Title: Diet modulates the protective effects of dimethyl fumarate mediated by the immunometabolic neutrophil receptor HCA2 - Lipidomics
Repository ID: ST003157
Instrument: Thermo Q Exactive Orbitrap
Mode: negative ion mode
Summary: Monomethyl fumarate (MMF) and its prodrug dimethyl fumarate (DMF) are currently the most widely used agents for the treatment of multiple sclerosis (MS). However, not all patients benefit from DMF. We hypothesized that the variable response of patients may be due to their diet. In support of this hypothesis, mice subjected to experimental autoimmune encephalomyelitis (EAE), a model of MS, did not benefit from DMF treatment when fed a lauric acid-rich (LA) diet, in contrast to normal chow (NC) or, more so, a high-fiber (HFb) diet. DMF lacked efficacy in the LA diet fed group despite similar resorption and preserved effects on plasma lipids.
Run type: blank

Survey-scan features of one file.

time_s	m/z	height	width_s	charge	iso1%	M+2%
1578	672.411	2.0e4	34	-	-	-
1578	827.048	2.0e4	19	-	-	-
1580	908.860	2.8e4	92	-	-	-
1580	1866.942	2.6e4	19	-	-	-
1580	923.823	2.3e4	54	-	-	-
1580	1107.805	2.3e4	18	-	-	-
1581	935.845	4.2e4	166	-	-	-
1581	924.789	2.7e4	34	-	-	-
1581	906.069	2.4e4	8	-	-	-
1581	644.903	2.4e4	21	-	-	-
1581	767.869	2.3e4	18	-	-	-
1581	1407.213	2.1e4	19	-	-	-
1583	690.881	4.2e4	112	-	-	-
1583	1223.026	2.6e4	18	-	-	-
1583	756.505	2.2e4	46	-	-	-
1584	916.630	2.5e4	75	-	-	-
1584	933.826	2.5e4	42	-	-	-
1584	766.921	2.0e4	15	-	-	-
1584	526.895	1.8e4	22	-	-	-
1584	876.870	1.7e4	8	-	-	-
1585	1069.800	2.9e4	14	-	-	-
1585	799.823	2.5e4	22	-	-	-
1585	740.849	2.4e4	16	-	-	-
1585	1419.237	2.4e4	10	-	-	-
1585	918.892	2.1e4	16	-	-	-
1585	556.817	1.9e4	11	-	-	-
1587	1150.799	3.4e4	116	-	-	-
1587	1390.205	2.8e4	7	-	-	-
1587	581.871	2.1e4	20	-	-	-
1588	1070.795	3.6e4	49	-	-	-
1588	799.554	3.0e4	70	-	-	-
1588	1286.770	2.9e4	41	-	-	-
1588	690.413	2.8e4	12	-	-	-
1588	567.856	2.6e4	28	-	-	-
1588	483.797	2.3e4	35	-	-	-
1588	662.418	2.2e4	36	-	-	-
1588	488.829	2.2e4	18	-	-	-
1588	808.838	2.0e4	20	-	-	-
1588	806.525	2.0e4	39	-	-	-
1589	847.813	2.0e4	18	-	-	-
1591	711.839	2.6e4	42	-	-	-
1592	1965.933	3.1e4	11	-	-	-
1592	1206.769	2.7e4	11	-	-	-
1592	657.867	2.1e4	16	-	-	-
1592	498.913	1.8e4	12	-	-	-
1594	991.810	3.0e4	35	-	-	-
1594	1342.741	2.6e4	15	-	-	-
1594	1486.748	2.4e4	15	-	-	-
1594	672.861	2.1e4	41	-	-	-
1594	537.769	2.1e4	27	-	-	-
1594	309.174	2.0e4	11	-	-	-
1595	848.865	3.6e4	158	-	-	-
1595	1259.750	2.7e4	12	-	-	-
1596	1394.721	2.8e4	13	-	-	-
1596	575.864	2.1e4	18	-	-	-
1596	1153.773	2.0e4	12	-	-	-
1596	1409.739	1.9e4	7	-	-	-
1598	998.822	5.0e4	79	-	-	-
1598	821.842	3.2e4	74	-	-	-
1598	1099.868	3.0e4	24	-	-	-
1598	1107.805	2.9e4	16	-	-	-
1598	867.811	2.7e4	28	-	-	-
1598	685.866	2.5e4	30	-	-	-
1598	827.586	2.3e4	99	-	-	-
1598	1061.797	2.3e4	8	-	-	-
1598	1250.710	2.2e4	23	-	-	-
1598	992.776	2.1e4	31	-	-	-
1598	718.446	1.7e4	11	-	-	-
1599	930.835	4.6e4	185	-	-	-
1599	1056.781	4.5e4	78	-	-	-
1599	888.599	3.1e4	84	-	-	-
1599	1340.747	2.6e4	28	-	-	-
1599	923.823	2.5e4	8	-	-	-
1600	896.838	3.3e4	63	-	-	-
1600	971.832	3.3e4	37	-	-	-
1600	855.835	2.6e4	14	-	-	-
1600	1390.212	2.6e4	14	-	-	-
1600	564.938	1.8e4	11	-	-	-
1600	1364.790	1.8e4	12	-	-	-
1602	1003.832	3.7e4	49	-	-	-
1602	1472.734	3.2e4	38	-	-	-
1602	1032.812	2.9e4	39	-	-	-
1602	707.429	2.5e4	28	-	-	-
1602	1236.768	2.4e4	8	-	-	-
1602	1163.806	2.1e4	26	-	-	-
1602	746.512	2.0e4	43	-	-	-
1603	1037.826	3.7e4	105	-	-	-
1603	1059.798	2.8e4	17	-	-	-
1603	990.782	2.7e4	65	-	-	-
1603	808.881	2.7e4	69	-	-	-
1603	1418.242	2.6e4	26	-	-	-
1603	1060.762	2.5e4	23	-	-	-
1603	589.880	2.4e4	46	-	-	-
1603	1191.763	2.2e4	20	-	-	-
1603	704.897	2.1e4	23	-	-	-
1603	1106.801	1.9e4	30	-	-	-
1604	1217.779	3.4e4	81	-	-	-
1604	851.824	3.4e4	231	-	-	-
1604	1182.722	3.2e4	108	-	-	-
1604	1030.820	2.6e4	9	-	-	-
